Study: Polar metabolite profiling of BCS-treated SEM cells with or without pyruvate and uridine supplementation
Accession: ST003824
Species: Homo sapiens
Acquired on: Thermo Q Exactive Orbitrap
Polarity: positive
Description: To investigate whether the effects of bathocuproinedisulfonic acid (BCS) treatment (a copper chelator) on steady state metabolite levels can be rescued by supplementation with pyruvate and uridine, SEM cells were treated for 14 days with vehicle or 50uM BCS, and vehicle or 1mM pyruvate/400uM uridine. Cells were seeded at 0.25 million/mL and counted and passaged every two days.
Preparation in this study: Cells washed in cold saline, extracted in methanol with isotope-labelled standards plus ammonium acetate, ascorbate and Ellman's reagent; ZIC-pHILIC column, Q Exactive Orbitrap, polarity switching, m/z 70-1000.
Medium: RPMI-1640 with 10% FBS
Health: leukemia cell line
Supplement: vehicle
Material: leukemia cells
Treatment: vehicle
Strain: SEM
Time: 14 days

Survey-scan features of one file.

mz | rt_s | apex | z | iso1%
260.196 | 662 | 5.5e4 | - | -
775.943 | 662 | 4.5e4 | - | -
196.126 | 662 | 4.0e4 | - | -
212.086 | 662 | 3.9e4 | - | -
759.966 | 663 | 1.4e5 | 1 | 30
545.958 | 663 | 5.9e4 | - | -
254.086 | 663 | 4.3e4 | - | -
627.944 | 665 | 2.6e5 | 1 | 21
589.041 | 665 | 1.7e5 | 1 | 19
753.962 | 665 | 1.3e5 | - | -
567.058 | 665 | 1.0e5 | - | -
589.006 | 666 | 3.3e5 | 1 | 30
348.068 | 666 | 2.8e5 | 1 | 12
567.966 | 666 | 1.5e5 | - | -
139.018 | 666 | 1.3e5 | - | -
97.028 | 666 | 1.2e5 | - | -
97.991 | 666 | 9.2e4 | - | -
586.973 | 666 | 6.7e4 | - | -
97.027 | 666 | 6.7e4 | - | -
137.059 | 666 | 3.9e4 | - | -
546.998 | 668 | 1.9e5 | 1 | 27
551.951 | 668 | 1.4e5 | 1 | 32
746.093 | 668 | 1.1e5 | - | -
911.998 | 668 | 9.4e4 | - | -
194.084 | 668 | 8.3e4 | - | -
525.028 | 668 | 5.5e4 | - | -
508.051 | 668 | 4.0e4 | - | -
95.101 | 668 | 3.8e4 | - | -
426.989 | 669 | 6.7e4 | - | -
545.952 | 669 | 6.1e4 | - | -
154.049 | 669 | 4.0e4 | - | -
104.107 | 669 | 3.9e4 | - | -
382.076 | 671 | 1.7e5 | - | -
381.080 | 672 | 4.5e4 | - | -
391.042 | 674 | 3.1e5 | 1 | 12
231.097 | 674 | 2.9e5 | - | -
278.086 | 674 | 2.2e5 | - | -
249.107 | 674 | 1.9e5 | - | -
258.109 | 674 | 1.8e5 | - | -
321.091 | 674 | 1.5e5 | - | -
277.102 | 674 | 1.2e5 | - | -
247.093 | 674 | 1.1e5 | - | -
216.086 | 674 | 7.2e4 | - | -
266.087 | 674 | 7.0e4 | - | -
185.092 | 674 | 5.6e4 | - | -
429.037 | 674 | 5.1e4 | - | -
260.075 | 674 | 4.9e4 | - | -
171.076 | 674 | 4.5e4 | - | -
364.064 | 675 | 6.0e4 | - | -
395.997 | 675 | 5.9e4 | - | -
281.098 | 675 | 4.5e4 | - | -
538.082 | 675 | 4.3e4 | - | -
116.034 | 675 | 4.1e4 | - | -
159.040 | 677 | 2.1e5 | - | -
706.008 | 677 | 1.2e5 | 1 | 33
222.107 | 677 | 1.2e5 | - | -
303.046 | 677 | 1.2e5 | - | -
88.039 | 677 | 8.5e4 | - | -
340.026 | 677 | 5.1e4 | - | -
589.949 | 677 | 4.9e4 | - | -
215.006 | 678 | 1.3e5 | - | -
175.180 | 678 | 8.6e4 | - | -
156.026 | 678 | 5.3e4 | - | -
221.014 | 678 | 3.7e4 | - | -
375.112 | 682 | 1.2e5 | - | -
362.117 | 682 | 1.1e5 | - | -
319.112 | 682 | 9.4e4 | - | -
450.017 | 682 | 4.4e4 | - | -
196.982 | 682 | 4.2e4 | - | -
744.077 | 683 | 6.1e4 | - | -
330.028 | 683 | 5.4e4 | - | -
365.067 | 683 | 4.1e4 | - | -
268.966 | 685 | 4.6e4 | - | -
631.165 | 686 | 3.4e5 | 1 | 25
175.144 | 686 | 1.7e5 | - | -
287.086 | 686 | 9.6e4 | - | -
158.044 | 686 | 5.9e4 | - | -
482.995 | 686 | 5.7e4 | - | -
538.164 | 686 | 4.6e4 | - | -
366.148 | 686 | 3.7e4 | - | -
363.149 | 688 | 2.0e5 | - | -
408.159 | 688 | 7.8e4 | - | -
597.997 | 689 | 5.0e4 | - | -
193.158 | 689 | 3.9e4 | - | -
529.986 | 691 | 6.2e4 | - | -
262.138 | 691 | 4.0e4 | - | -
404.023 | 692 | 1.7e5 | - | -
426.005 | 692 | 4.8e4 | - | -
263.087 | 692 | 3.7e4 | - | -
181.008 | 694 | 2.5e5 | - | -
290.145 | 694 | 9.1e4 | - | -
89.107 | 694 | 4.3e4 | - | -
146.165 | 695 | 1.1e5 | - | -
427.097 | 695 | 7.4e4 | - | -
484.274 | 697 | 9.1e4 | 1 | 31
537.037 | 697 | 5.8e4 | - | -
142.948 | 697 | 3.9e4 | - | -
188.175 | 698 | 5.9e5 | 1 | 11
243.964 | 698 | 8.4e4 | - | -
988.307 | 698 | 5.4e4 | - | -
